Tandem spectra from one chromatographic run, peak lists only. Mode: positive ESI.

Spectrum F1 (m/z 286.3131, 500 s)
pic 81.0704 / 8
pic 83.0834 / 6
pic 85.1005 / 7
pic 87.0418 / 7
pic 103.0500 / 7
pic 109.1015 / 6
pic 157.0961 / 5
pic 164.1536 / 6
pic 228.0385 / 6
pic 239.1461 / 6
pic 245.1497 / 8
pic 246.1106 / 5
pic 257.2491 / 17
pic 260.0852 / 7
pic 262.7082 / 10
pic 269.2991 / 6
pic 275.1571 / 14
pic 275.2588 / 6
pic 277.2142 / 8
pic 284.3375 / 41
pic 284.7473 / 5
pic 286.3131 / 100

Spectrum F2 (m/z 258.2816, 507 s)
pic 85.0987 / 8
pic 131.0045 / 8
pic 136.0852 / 7
pic 145.0971 / 9
pic 167.0242 / 9
pic 169.0599 / 4
pic 192.9526 / 5
pic 219.0527 / 5
pic 221.0365 / 8
pic 223.0508 / 10
pic 223.1649 / 6
pic 225.1342 / 9
pic 228.9827 / 5
pic 250.1335 / 11
pic 256.3081 / 9
pic 258.2828 / 100

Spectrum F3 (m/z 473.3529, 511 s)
pic 135.1185 / 7
pic 149.0127 / 5
pic 223.1733 / 6
pic 285.1728 / 6
pic 285.2480 / 11
pic 303.1856 / 13
pic 322.2285 / 100
pic 322.7303 / 27
pic 331.2310 / 8
pic 331.7285 / 7
pic 341.2085 / 6
pic 342.7462 / 7
pic 347.2499 / 6
pic 359.2132 / 10
pic 378.2238 / 6
pic 384.2431 / 7
pic 401.2267 / 8
pic 427.3242 / 7
pic 459.2682 / 5
pic 471.3214 / 5
pic 471.3899 / 7
pic 473.3585 / 21

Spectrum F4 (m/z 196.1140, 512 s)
pic 74.9704 / 11
pic 79.0546 / 13
pic 91.0526 / 10
pic 95.0819 / 16
pic 98.9749 / 8
pic 100.9936 / 9
pic 105.0685 / 9
pic 107.0867 / 8
pic 109.0663 / 9
pic 112.9901 / 7
pic 119.0864 / 16
pic 131.0047 / 28
pic 133.0839 / 10
pic 133.1049 / 9
pic 145.0158 / 7
pic 149.0137 / 100
pic 159.1183 / 9
pic 162.0808 / 9
pic 163.1120 / 10
pic 167.0246 / 30
pic 173.1377 / 10
pic 178.1645 / 11

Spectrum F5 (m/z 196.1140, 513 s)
pic 79.0512 / 12
pic 82.9762 / 12
pic 95.0838 / 10
pic 105.0692 / 9
pic 107.0834 / 16
pic 112.9903 / 34
pic 119.0863 / 26
pic 121.1033 / 17
pic 125.0340 / 9
pic 131.0036 / 51
pic 131.0838 / 16
pic 131.1674 / 11
pic 135.1208 / 22
pic 145.0985 / 12
pic 149.0136 / 100
pic 149.1368 / 9
pic 159.0861 / 10
pic 167.0246 / 49
pic 181.1120 / 11
pic 187.1085 / 12
pic 187.1406 / 10
pic 196.1140 / 65

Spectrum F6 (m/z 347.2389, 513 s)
pic 81.0676 / 5
pic 105.0720 / 7
pic 121.1067 / 5
pic 123.1132 / 7
pic 131.0035 / 13
pic 133.1003 / 5
pic 149.0143 / 8
pic 173.1357 / 6
pic 175.1554 / 7
pic 177.1329 / 5
pic 179.1557 / 6
pic 185.0301 / 8
pic 196.1178 / 12
pic 245.2223 / 6
pic 265.2322 / 5
pic 285.1798 / 14
pic 304.1977 / 6
pic 317.1840 / 19
pic 335.1934 / 28
pic 345.2394 / 6
pic 345.2836 / 6
pic 347.2378 / 100

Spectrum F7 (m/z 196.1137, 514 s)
pic 79.0533 / 11
pic 81.0685 / 12
pic 91.0554 / 6
pic 93.0704 / 14
pic 95.0857 / 10
pic 99.9770 / 6
pic 107.0845 / 8
pic 131.0012 / 29
pic 131.0845 / 6
pic 133.0818 / 6
pic 133.1021 / 6
pic 135.1144 / 12
pic 136.0897 / 14
pic 148.1190 / 7
pic 149.0136 / 49
pic 149.0992 / 7
pic 151.0186 / 6
pic 152.1083 / 7
pic 159.1197 / 12
pic 167.0260 / 55
pic 180.1161 / 7
pic 196.1136 / 100

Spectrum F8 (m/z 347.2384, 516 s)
pic 105.0005 / 7
pic 111.1203 / 8
pic 119.0849 / 7
pic 124.1208 / 7
pic 130.0845 / 7
pic 130.9968 / 9
pic 149.0119 / 28
pic 153.1631 / 7
pic 166.8433 / 9
pic 168.1043 / 9
pic 210.1075 / 8
pic 242.1344 / 8
pic 242.2590 / 7
pic 263.2533 / 10
pic 285.1750 / 14
pic 289.1281 / 8
pic 301.7043 / 10
pic 303.1891 / 13
pic 317.1754 / 16
pic 327.2876 / 7
pic 335.1901 / 17
pic 347.2375 / 100

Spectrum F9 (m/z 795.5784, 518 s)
pic 184.0747 / 8
pic 375.2522 / 100
pic 376.2547 / 16
pic 377.2588 / 4
pic 443.3153 / 24
pic 444.3177 / 8
pic 455.3326 / 4
pic 461.3262 / 3
pic 538.5245 / 8

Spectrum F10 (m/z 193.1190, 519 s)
pic 107.0537 / 43
pic 111.0823 / 38
pic 121.0968 / 38
pic 127.0749 / 22
pic 130.9977 / 100
pic 135.0439 / 31
pic 135.1170 / 38
pic 174.0003 / 42

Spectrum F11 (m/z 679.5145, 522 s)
pic 348.2451 / 10
pic 351.2530 / 100
pic 352.2570 / 16
pic 512.3757 / 5
pic 512.8781 / 6

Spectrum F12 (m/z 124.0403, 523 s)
pic 123.0558 / 14
pic 123.0940 / 5
pic 124.0403 / 100
pic 124.0878 / 24

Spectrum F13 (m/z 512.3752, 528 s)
pic 112.0293 / 3
pic 131.0035 / 3
pic 193.1203 / 4
pic 230.1380 / 11
pic 293.1830 / 5
pic 311.1921 / 17
pic 329.2022 / 9
pic 341.3065 / 9
pic 348.2452 / 100
pic 348.7474 / 42
pic 349.2461 / 10
pic 350.2419 / 3
pic 367.2184 / 3
pic 512.3732 / 13

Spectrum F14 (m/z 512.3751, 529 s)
pic 81.0702 / 4
pic 112.0289 / 4
pic 131.0045 / 3
pic 193.1200 / 4
pic 223.0488 / 5
pic 230.1370 / 14
pic 293.1812 / 5
pic 311.1917 / 23
pic 312.1953 / 6
pic 329.2004 / 9
pic 341.3069 / 28
pic 342.3098 / 5
pic 348.2449 / 100
pic 348.7468 / 40
pic 349.2463 / 11
pic 512.3774 / 12

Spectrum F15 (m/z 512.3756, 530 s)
pic 83.0850 / 3
pic 112.0306 / 4
pic 131.0016 / 3
pic 155.0123 / 3
pic 193.1211 / 6
pic 223.0513 / 7
pic 230.1378 / 17
pic 237.2242 / 3
pic 293.1797 / 3
pic 311.1919 / 24
pic 312.1962 / 3
pic 329.2013 / 13
pic 341.3065 / 42
pic 342.3104 / 11
pic 348.2449 / 100
pic 348.7468 / 48
pic 349.2483 / 12
pic 512.3779 / 17

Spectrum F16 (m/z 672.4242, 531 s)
pic 147.1185 / 4
pic 220.0392 / 54
pic 221.0432 / 4
pic 223.0531 / 5
pic 230.1384 / 10
pic 250.0487 / 4
pic 268.0619 / 19
pic 286.0717 / 20
pic 293.1786 / 8
pic 304.0818 / 39
pic 311.1911 / 22
pic 312.1989 / 4
pic 329.2001 / 8
pic 340.7605 / 6
pic 348.2455 / 100
pic 348.7470 / 31
pic 349.2514 / 4
pic 369.3541 / 9
pic 512.3754 / 62
pic 512.8760 / 27
pic 513.3759 / 9
pic 672.4255 / 32

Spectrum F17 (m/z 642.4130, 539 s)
pic 122.0604 / 23
pic 140.0736 / 6
pic 142.0306 / 7
pic 158.0828 / 9
pic 161.1340 / 7
pic 175.1485 / 7
pic 187.1544 / 5
pic 215.1804 / 5
pic 220.0403 / 90
pic 222.0402 / 5
pic 238.0491 / 17
pic 256.0606 / 14
pic 274.0713 / 100
pic 275.0764 / 18
pic 339.2904 / 8
pic 369.3552 / 40
pic 370.3584 / 9
pic 606.3830 / 7
pic 639.4011 / 10
pic 639.4716 / 7
pic 639.5098 / 6
pic 642.4196 / 89

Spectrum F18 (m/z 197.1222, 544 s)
pic 81.0704 / 8
pic 95.0863 / 31
pic 104.9882 / 5
pic 105.0704 / 13
pic 108.9597 / 9
pic 121.1067 / 7
pic 125.1343 / 10
pic 131.0032 / 67
pic 141.0765 / 11
pic 147.1184 / 11
pic 149.0121 / 100
pic 149.1309 / 7
pic 151.1372 / 9
pic 152.1508 / 8
pic 167.0215 / 13
pic 172.0279 / 11
pic 175.1518 / 9
pic 189.1743 / 9
pic 197.1226 / 23

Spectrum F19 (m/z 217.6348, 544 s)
pic 81.0701 / 16
pic 82.0719 / 6
pic 93.0704 / 17
pic 95.0835 / 15
pic 98.9823 / 5
pic 109.1020 / 7
pic 112.9967 / 7
pic 131.0030 / 52
pic 135.1161 / 5
pic 141.1560 / 5
pic 147.1181 / 6
pic 149.0127 / 52
pic 151.1501 / 6
pic 167.0213 / 28
pic 175.1538 / 6
pic 178.1141 / 7
pic 197.0590 / 7
pic 197.1249 / 73
pic 205.1330 / 8
pic 206.1267 / 100
pic 207.1280 / 10
pic 215.1343 / 6

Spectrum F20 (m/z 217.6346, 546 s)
pic 81.0701 / 6
pic 83.0835 / 3
pic 95.0850 / 4
pic 100.9913 / 4
pic 107.0892 / 5
pic 109.1065 / 4
pic 112.9944 / 3
pic 121.1010 / 4
pic 131.0027 / 39
pic 133.0053 / 4
pic 136.1192 / 5
pic 147.1161 / 6
pic 149.0133 / 31
pic 151.1319 / 4
pic 153.9929 / 3
pic 163.1539 / 4
pic 167.0258 / 19
pic 197.1236 / 100
pic 197.7927 / 5
pic 206.1276 / 62
pic 215.1307 / 4

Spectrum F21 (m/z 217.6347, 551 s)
pic 79.0535 / 5
pic 85.0978 / 4
pic 86.9756 / 4
pic 96.0930 / 4
pic 105.0685 / 5
pic 109.0987 / 10
pic 116.9895 / 4
pic 119.0019 / 7
pic 121.1028 / 4
pic 123.1207 / 6
pic 131.0045 / 30
pic 133.1029 / 12
pic 135.1189 / 8
pic 149.0137 / 52
pic 161.1361 / 7
pic 163.1470 / 9
pic 167.0240 / 31
pic 175.1047 / 4
pic 197.1210 / 87
pic 197.8121 / 6
pic 199.1190 / 5
pic 206.1273 / 100

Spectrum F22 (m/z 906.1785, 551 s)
pic 131.0033 / 4
pic 197.1229 / 8
pic 206.1270 / 5
pic 243.1468 / 4
pic 319.1970 / 9
pic 337.2079 / 22
pic 338.2121 / 5
pic 374.2610 / 100
pic 374.7621 / 55
pic 375.2635 / 13
pic 375.7646 / 3
pic 551.3983 / 80
pic 551.9003 / 54
pic 552.4008 / 21
pic 552.9001 / 6

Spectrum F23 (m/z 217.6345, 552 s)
pic 79.0530 / 4
pic 81.0701 / 9
pic 95.0858 / 6
pic 109.0935 / 3
pic 121.1016 / 10
pic 123.1167 / 9
pic 131.0055 / 24
pic 149.0131 / 24
pic 151.1514 / 4
pic 161.1367 / 4
pic 167.0249 / 10
pic 197.1216 / 100
pic 206.1273 / 52
pic 207.1272 / 7
pic 208.1212 / 6
pic 215.1073 / 3

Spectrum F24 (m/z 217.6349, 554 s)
pic 79.0556 / 4
pic 81.0680 / 7
pic 83.0843 / 4
pic 95.0838 / 3
pic 103.0396 / 3
pic 112.9941 / 4
pic 123.1170 / 9
pic 131.0031 / 41
pic 132.0014 / 11
pic 133.1008 / 8
pic 142.1248 / 4
pic 149.0114 / 33
pic 153.0051 / 4
pic 167.0240 / 11
pic 171.0249 / 4
pic 172.0318 / 5
pic 197.1219 / 100
pic 200.2194 / 5
pic 202.0774 / 3
pic 206.1264 / 81

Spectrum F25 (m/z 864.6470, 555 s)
pic 142.0277 / 100
pic 143.0316 / 3
pic 369.3546 / 21
pic 370.3561 / 5
pic 510.3712 / 21
pic 511.3737 / 8

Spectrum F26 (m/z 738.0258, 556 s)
pic 184.0758 / 100
pic 263.2385 / 20
pic 335.1715 / 10
pic 377.2681 / 9
pic 378.2704 / 15
pic 379.2741 / 19
pic 380.2749 / 10
pic 382.2493 / 8
pic 383.2496 / 15
pic 383.7478 / 8
pic 384.2460 / 6
pic 386.2616 / 8
pic 386.7612 / 6
pic 409.2054 / 9
pic 559.3890 / 6
pic 560.3842 / 8
pic 560.8848 / 6
pic 561.3840 / 6
pic 563.4014 / 10
pic 734.5092 / 7
pic 734.5704 / 25
pic 735.5768 / 21

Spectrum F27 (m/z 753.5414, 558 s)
pic 131.0029 / 15
pic 135.0134 / 19
pic 149.0132 / 12
pic 184.0777 / 44
pic 222.1304 / 22
pic 263.2396 / 18
pic 337.2053 / 30
pic 369.2118 / 13
pic 374.2634 / 25
pic 374.7634 / 20
pic 399.2669 / 100
pic 399.7703 / 62
pic 400.2738 / 17
pic 401.2660 / 18
pic 478.3329 / 12
pic 551.8983 / 12
pic 576.4070 / 69
pic 576.9072 / 70
pic 577.4093 / 39
pic 733.5086 / 39
pic 734.5070 / 19
pic 751.5392 / 11

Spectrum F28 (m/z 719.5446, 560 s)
pic 184.0746 / 6
pic 197.1220 / 5
pic 319.1959 / 3
pic 337.2133 / 5
pic 365.2710 / 27
pic 366.2725 / 9
pic 367.2769 / 3
pic 368.2610 / 15
pic 368.7651 / 6
pic 374.2610 / 19
pic 374.7635 / 8
pic 377.2683 / 100
pic 378.2696 / 23
pic 545.4028 / 12
pic 545.9032 / 8
pic 546.4048 / 3
pic 551.4016 / 5
pic 551.8976 / 5

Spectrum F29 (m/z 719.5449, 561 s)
pic 130.9992 / 3
pic 184.0752 / 15
pic 206.1267 / 3
pic 263.2395 / 5
pic 337.2039 / 6
pic 365.2683 / 32
pic 366.2727 / 10
pic 367.2749 / 4
pic 368.2599 / 14
pic 368.7591 / 4
pic 374.2602 / 25
pic 374.7635 / 11
pic 377.2686 / 100
pic 378.2710 / 33
pic 379.2731 / 4
pic 543.9111 / 6
pic 545.4008 / 18
pic 545.9049 / 13
pic 551.4067 / 9
pic 551.8914 / 5

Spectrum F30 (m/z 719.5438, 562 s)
pic 184.0754 / 15
pic 197.1219 / 4
pic 337.2045 / 7
pic 365.2711 / 32
pic 366.2743 / 7
pic 368.2603 / 9
pic 368.7612 / 7
pic 369.2608 / 3
pic 374.2632 / 15
pic 374.7595 / 12
pic 377.2679 / 100
pic 378.2727 / 30
pic 379.2716 / 4
pic 545.3973 / 14
pic 545.9075 / 3
pic 551.4040 / 5
pic 551.9085 / 4
pic 716.5221 / 3

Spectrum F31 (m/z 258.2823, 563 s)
pic 85.0991 / 8
pic 93.0710 / 7
pic 127.0413 / 7
pic 134.0060 / 10
pic 149.0118 / 8
pic 156.9999 / 5
pic 163.1472 / 3
pic 170.0668 / 6
pic 179.0580 / 9
pic 193.1582 / 5
pic 206.1294 / 8
pic 208.0110 / 4
pic 211.1396 / 9
pic 215.1223 / 10
pic 256.2684 / 11
pic 258.2819 / 100

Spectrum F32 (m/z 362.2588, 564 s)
pic 91.0535 / 12
pic 112.0274 / 5
pic 113.0276 / 6
pic 121.1064 / 7
pic 123.1208 / 5
pic 131.0013 / 11
pic 139.1140 / 5
pic 139.1500 / 5
pic 223.0498 / 5
pic 251.2419 / 11
pic 268.2994 / 6
pic 301.1136 / 6
pic 301.1753 / 5
pic 325.2011 / 9
pic 331.2046 / 7
pic 337.2037 / 7
pic 342.3148 / 5
pic 343.2915 / 5
pic 355.2220 / 6
pic 360.3185 / 6
pic 360.3648 / 23
pic 362.2602 / 100

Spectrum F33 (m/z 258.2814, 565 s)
pic 85.1024 / 10
pic 102.0953 / 5
pic 112.1162 / 6
pic 117.0289 / 5
pic 126.0242 / 6
pic 127.1154 / 5
pic 145.1033 / 5
pic 160.9842 / 7
pic 197.1200 / 6
pic 205.1952 / 6
pic 206.1275 / 7
pic 208.0129 / 5
pic 210.0121 / 4
pic 212.0007 / 5
pic 219.9115 / 6
pic 238.1442 / 10
pic 240.1356 / 6
pic 240.2645 / 4
pic 243.0118 / 7
pic 243.0734 / 6
pic 243.1633 / 5
pic 258.2819 / 100

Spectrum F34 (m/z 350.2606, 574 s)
pic 81.0686 / 10
pic 83.0835 / 4
pic 85.1034 / 6
pic 95.0850 / 9
pic 109.0996 / 8
pic 111.1147 / 5
pic 112.0277 / 11
pic 131.0019 / 14
pic 149.0131 / 5
pic 223.0517 / 10
pic 231.1466 / 6
pic 239.2375 / 43
pic 240.2419 / 9
pic 258.2535 / 5
pic 295.1980 / 5
pic 313.2069 / 15
pic 313.2758 / 100
pic 314.2788 / 32
pic 331.2189 / 26
pic 331.2883 / 69
pic 332.2910 / 13
pic 350.2599 / 99

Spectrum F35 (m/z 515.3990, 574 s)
pic 142.0281 / 31
pic 149.0133 / 4
pic 223.0508 / 7
pic 231.1461 / 13
pic 240.1521 / 4
pic 295.1977 / 3
pic 313.2096 / 6
pic 331.2177 / 12
pic 350.2605 / 100
pic 350.7610 / 33
pic 351.2617 / 9
pic 387.2441 / 6
pic 513.3581 / 7
pic 515.4000 / 17

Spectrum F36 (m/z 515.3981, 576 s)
pic 112.0297 / 5
pic 131.0033 / 4
pic 142.0276 / 19
pic 223.0495 / 9
pic 231.1452 / 17
pic 240.1495 / 4
pic 295.1985 / 3
pic 313.2083 / 10
pic 331.2179 / 13
pic 350.2600 / 100
pic 350.7622 / 43
pic 351.2638 / 8
pic 352.2589 / 3
pic 387.2428 / 9
pic 513.3515 / 5
pic 515.3987 / 25

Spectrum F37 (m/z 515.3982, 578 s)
pic 112.0285 / 9
pic 131.0025 / 3
pic 142.0277 / 30
pic 223.0491 / 9
pic 231.1443 / 17
pic 240.1530 / 4
pic 295.1950 / 4
pic 313.2076 / 12
pic 313.2740 / 6
pic 331.2178 / 15
pic 350.2603 / 100
pic 350.7620 / 50
pic 351.2624 / 8
pic 359.2625 / 5
pic 359.7636 / 4
pic 387.2445 / 7
pic 513.3563 / 12
pic 515.3964 / 25

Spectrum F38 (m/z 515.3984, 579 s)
pic 109.1008 / 4
pic 123.1166 / 4
pic 131.0027 / 7
pic 142.0273 / 82
pic 185.0368 / 4
pic 223.0528 / 12
pic 231.1425 / 11
pic 240.1504 / 4
pic 295.2046 / 5
pic 296.1907 / 4
pic 313.2069 / 7
pic 331.2209 / 8
pic 350.2605 / 100
pic 350.7611 / 57
pic 351.2637 / 12
pic 352.2621 / 9
pic 370.7812 / 4
pic 387.2398 / 11
pic 388.2524 / 5
pic 405.2592 / 5
pic 512.4011 / 3
pic 513.3588 / 32

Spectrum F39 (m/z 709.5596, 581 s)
pic 184.0764 / 5
pic 353.2682 / 100
pic 354.2710 / 20
pic 355.2777 / 3
pic 363.2681 / 3
pic 379.2834 / 81
pic 380.2875 / 17

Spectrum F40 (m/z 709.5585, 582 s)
pic 184.0762 / 7
pic 353.2675 / 100
pic 354.2714 / 21
pic 379.2837 / 83
pic 380.2870 / 19

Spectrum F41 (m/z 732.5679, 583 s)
pic 184.0750 / 6
pic 376.2755 / 11
pic 376.7776 / 5
pic 379.2836 / 100
pic 380.2870 / 18
pic 554.4203 / 5
pic 554.9233 / 4

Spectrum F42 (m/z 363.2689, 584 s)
pic 82.9832 / 4
pic 84.0124 / 5
pic 112.0291 / 14
pic 123.1159 / 4
pic 131.0039 / 20
pic 149.0108 / 9
pic 167.0208 / 4
pic 223.0505 / 15
pic 231.0865 / 3
pic 231.1444 / 20
pic 232.1528 / 5
pic 245.0998 / 5
pic 247.2148 / 5
pic 295.1901 / 9
pic 313.2061 / 6
pic 321.2028 / 4
pic 331.2209 / 9
pic 339.2190 / 10
pic 357.2347 / 7
pic 358.2546 / 5
pic 361.2739 / 5
pic 363.2693 / 100

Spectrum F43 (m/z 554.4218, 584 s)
pic 81.0704 / 5
pic 112.0288 / 21
pic 131.0026 / 4
pic 149.0124 / 5
pic 223.0513 / 8
pic 244.1528 / 29
pic 245.1536 / 4
pic 265.2585 / 3
pic 321.2092 / 9
pic 339.2242 / 17
pic 357.2320 / 7
pic 376.2758 / 100
pic 376.7791 / 31
pic 377.2855 / 16
pic 554.4204 / 15

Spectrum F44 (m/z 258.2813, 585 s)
pic 81.0695 / 12
pic 85.1042 / 8
pic 89.0611 / 8
pic 95.0818 / 7
pic 98.9742 / 7
pic 123.1172 / 7
pic 124.0777 / 6
pic 128.1486 / 5
pic 149.0117 / 7
pic 177.9798 / 5
pic 191.9682 / 6
pic 191.9970 / 6
pic 207.1462 / 9
pic 216.1326 / 8
pic 233.0267 / 8
pic 239.2297 / 7
pic 240.2323 / 7
pic 258.2815 / 100

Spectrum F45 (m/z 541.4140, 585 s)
pic 89.0598 / 4
pic 112.0288 / 7
pic 131.0024 / 5
pic 149.0143 / 6
pic 231.1484 / 19
pic 240.1484 / 4
pic 244.1538 / 17
pic 313.2070 / 6
pic 321.2147 / 6
pic 339.2240 / 13
pic 357.2303 / 5
pic 363.2676 / 100
pic 363.7703 / 19
pic 364.2712 / 9
pic 376.2753 / 54
pic 376.7792 / 33
pic 377.2796 / 7
pic 378.7787 / 4
pic 405.2708 / 4
pic 538.4105 / 4
pic 538.4385 / 6
pic 541.4208 / 37

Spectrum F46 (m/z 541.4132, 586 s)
pic 112.0303 / 22
pic 131.0005 / 9
pic 133.0891 / 7
pic 223.0502 / 17
pic 231.1456 / 23
pic 244.1504 / 27
pic 313.2066 / 10
pic 321.2075 / 15
pic 331.2106 / 12
pic 339.2215 / 38
pic 340.2203 / 10
pic 357.2303 / 10
pic 363.2670 / 100
pic 363.7725 / 42
pic 364.2679 / 25
pic 376.2771 / 97
pic 376.7793 / 38
pic 377.2837 / 7
pic 497.2807 / 10
pic 538.4290 / 12
pic 539.3679 / 20
pic 541.4112 / 44

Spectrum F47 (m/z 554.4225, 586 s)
pic 83.0856 / 4
pic 112.0286 / 8
pic 131.0050 / 4
pic 136.0486 / 3
pic 207.1320 / 4
pic 223.0540 / 9
pic 244.1539 / 22
pic 265.2634 / 3
pic 321.2126 / 9
pic 322.2192 / 4
pic 339.2266 / 21
pic 339.2865 / 3
pic 340.2306 / 4
pic 357.2317 / 8
pic 376.1187 / 3
pic 376.2763 / 100
pic 376.7788 / 46
pic 377.2790 / 17
pic 377.7731 / 6
pic 386.2582 / 6
pic 386.7636 / 4
pic 554.4212 / 20

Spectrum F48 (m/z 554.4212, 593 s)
pic 131.0031 / 4
pic 223.0482 / 7
pic 244.1517 / 10
pic 321.2136 / 8
pic 339.2219 / 22
pic 357.2323 / 7
pic 376.2767 / 100
pic 376.7776 / 44
pic 377.2778 / 9
pic 395.2458 / 4
pic 554.4227 / 22

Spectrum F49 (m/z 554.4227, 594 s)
pic 121.1002 / 3
pic 131.0031 / 6
pic 149.0131 / 3
pic 207.1375 / 4
pic 244.1542 / 14
pic 321.2155 / 9
pic 339.2245 / 25
pic 339.2910 / 4
pic 340.2276 / 6
pic 357.2325 / 10
pic 376.2764 / 100
pic 376.7787 / 50
pic 377.2786 / 12
pic 395.2475 / 5
pic 554.4218 / 28

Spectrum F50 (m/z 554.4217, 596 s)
pic 112.0278 / 3
pic 131.0035 / 6
pic 207.1369 / 3
pic 244.1528 / 16
pic 321.2098 / 6
pic 339.2233 / 22
pic 339.2896 / 3
pic 340.2215 / 4
pic 357.2354 / 7
pic 376.2765 / 100
pic 376.7769 / 45
pic 377.2814 / 15
pic 395.2490 / 4
pic 554.4202 / 22

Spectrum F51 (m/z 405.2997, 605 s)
pic 87.0786 / 1
pic 115.0756 / 1
pic 135.1264 / 2
pic 171.1095 / 1
pic 171.1403 / 13
pic 172.1385 / 2
pic 185.0181 / 1
pic 265.2486 / 1
pic 273.0816 / 1
pic 355.2196 / 1
pic 358.2988 / 1
pic 373.7206 / 1
pic 385.2612 / 3
pic 385.7564 / 3
pic 386.2692 / 1
pic 386.7437 / 1
pic 389.3112 / 2
pic 402.8112 / 1
pic 403.2674 / 1
pic 403.2968 / 1
pic 403.3969 / 1
pic 405.2986 / 100

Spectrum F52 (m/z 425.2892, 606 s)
pic 81.0693 / 1
pic 85.1018 / 1
pic 109.1018 / 2
pic 123.1165 / 1
pic 149.0936 / 1
pic 159.1200 / 2
pic 163.1100 / 3
pic 165.0926 / 17
pic 175.1483 / 1
pic 179.1049 / 1
pic 187.1185 / 1
pic 190.1328 / 1
pic 191.1107 / 2
pic 205.1236 / 3
pic 206.1265 / 1
pic 219.1440 / 1
pic 231.1388 / 3
pic 233.1572 / 1
pic 345.2779 / 1
pic 405.3514 / 1
pic 423.3621 / 2
pic 425.2891 / 100

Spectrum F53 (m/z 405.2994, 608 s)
pic 118.0850 / 3
pic 128.1189 / 2
pic 159.0690 / 1
pic 171.1385 / 24
pic 172.1466 / 2
pic 172.1694 / 1
pic 185.0430 / 3
pic 187.1578 / 2
pic 227.0532 / 1
pic 290.2211 / 2
pic 297.0900 / 2
pic 327.2297 / 2
pic 355.1990 / 2
pic 359.1568 / 2
pic 361.3289 / 2
pic 363.2139 / 2
pic 364.2337 / 1
pic 385.2642 / 4
pic 389.2627 / 2
pic 389.3341 / 2
pic 403.3200 / 2
pic 405.2998 / 100

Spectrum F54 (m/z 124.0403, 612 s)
pic 80.0454 / 2
pic 124.0407 / 100

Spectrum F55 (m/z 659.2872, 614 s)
pic 337.0198 / 1
pic 338.0279 / 2
pic 339.2238 / 1
pic 341.2243 / 1
pic 391.1688 / 1
pic 399.7830 / 1
pic 410.1963 / 1
pic 495.2739 / 1
pic 496.2856 / 1
pic 527.1916 / 1
pic 562.8038 / 1
pic 582.2585 / 2
pic 583.2498 / 2
pic 637.2806 / 1
pic 639.3171 / 4
pic 647.9495 / 1
pic 655.5161 / 1
pic 656.4399 / 2
pic 656.5276 / 3
pic 657.4678 / 1
pic 657.5471 / 10
pic 659.2877 / 100

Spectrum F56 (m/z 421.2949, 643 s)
pic 109.0525 / 5
pic 129.0708 / 3
pic 131.0859 / 3
pic 137.0970 / 3
pic 140.9932 / 4
pic 152.0612 / 3
pic 172.1416 / 3
pic 246.1902 / 3
pic 263.1408 / 3
pic 265.1332 / 4
pic 267.2720 / 4
pic 283.1237 / 4
pic 337.2759 / 4
pic 344.2960 / 4
pic 377.1617 / 4
pic 381.3143 / 3
pic 392.1469 / 3
pic 396.2775 / 4
pic 405.3296 / 3
pic 418.3422 / 3
pic 419.3429 / 5
pic 421.2924 / 100

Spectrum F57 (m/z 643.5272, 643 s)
pic 80.0573 / 3
pic 84.0809 / 3
pic 116.1066 / 2
pic 123.1144 / 4
pic 177.1124 / 3
pic 263.1717 / 3
pic 264.2706 / 6
pic 286.3175 / 4
pic 291.1846 / 2
pic 309.2258 / 3
pic 340.2989 / 3
pic 371.2651 / 3
pic 523.3054 / 3
pic 622.5390 / 3
pic 640.4470 / 2
pic 640.4766 / 3
pic 640.5477 / 12
pic 641.4145 / 4
pic 641.4333 / 6
pic 641.4769 / 9
pic 641.5511 / 7
pic 643.5270 / 100

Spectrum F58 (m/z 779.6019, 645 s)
pic 146.9839 / 4
pic 184.0756 / 100
pic 185.0786 / 5
pic 421.2931 / 7
pic 599.5048 / 3

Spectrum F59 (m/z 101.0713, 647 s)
pic 99.5303 / 16
pic 101.0702 / 100

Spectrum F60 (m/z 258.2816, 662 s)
pic 85.1026 / 9
pic 184.0791 / 4
pic 211.1332 / 4
pic 212.0957 / 6
pic 216.1148 / 4
pic 234.8880 / 5
pic 240.1486 / 3
pic 256.2637 / 5
pic 258.2801 / 100

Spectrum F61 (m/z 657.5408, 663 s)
pic 133.1019 / 3
pic 140.0683 / 4
pic 142.8537 / 3
pic 163.1463 / 4
pic 170.9742 / 3
pic 196.0495 / 4
pic 206.9855 / 5
pic 290.2195 / 4
pic 314.2228 / 3
pic 439.2149 / 3
pic 443.3974 / 3
pic 454.1628 / 4
pic 564.5227 / 4
pic 618.9821 / 5
pic 619.5474 / 4
pic 637.5396 / 4
pic 653.9464 / 4
pic 654.3002 / 6
pic 654.4701 / 6
pic 654.5116 / 7
pic 655.5297 / 80
pic 657.5422 / 100

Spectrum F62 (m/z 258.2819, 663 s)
pic 85.1039 / 12
pic 96.0592 / 9
pic 99.1185 / 6
pic 175.0235 / 7
pic 193.0562 / 8
pic 219.0369 / 4
pic 221.7929 / 5
pic 235.9925 / 5
pic 239.7657 / 8
pic 258.2817 / 100

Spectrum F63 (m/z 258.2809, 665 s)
pic 159.1225 / 3
pic 227.1333 / 7
pic 228.1067 / 6
pic 229.1254 / 6
pic 230.1440 / 7
pic 256.2559 / 6
pic 258.2823 / 100

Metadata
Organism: Mus musculus
Instrument: maXis
Preparation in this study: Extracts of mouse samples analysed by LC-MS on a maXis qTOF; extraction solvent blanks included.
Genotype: Cd8a knockout
Model: MUP-uPA
Title: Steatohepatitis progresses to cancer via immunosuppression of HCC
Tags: HCC, NAFLD, NASH
Repository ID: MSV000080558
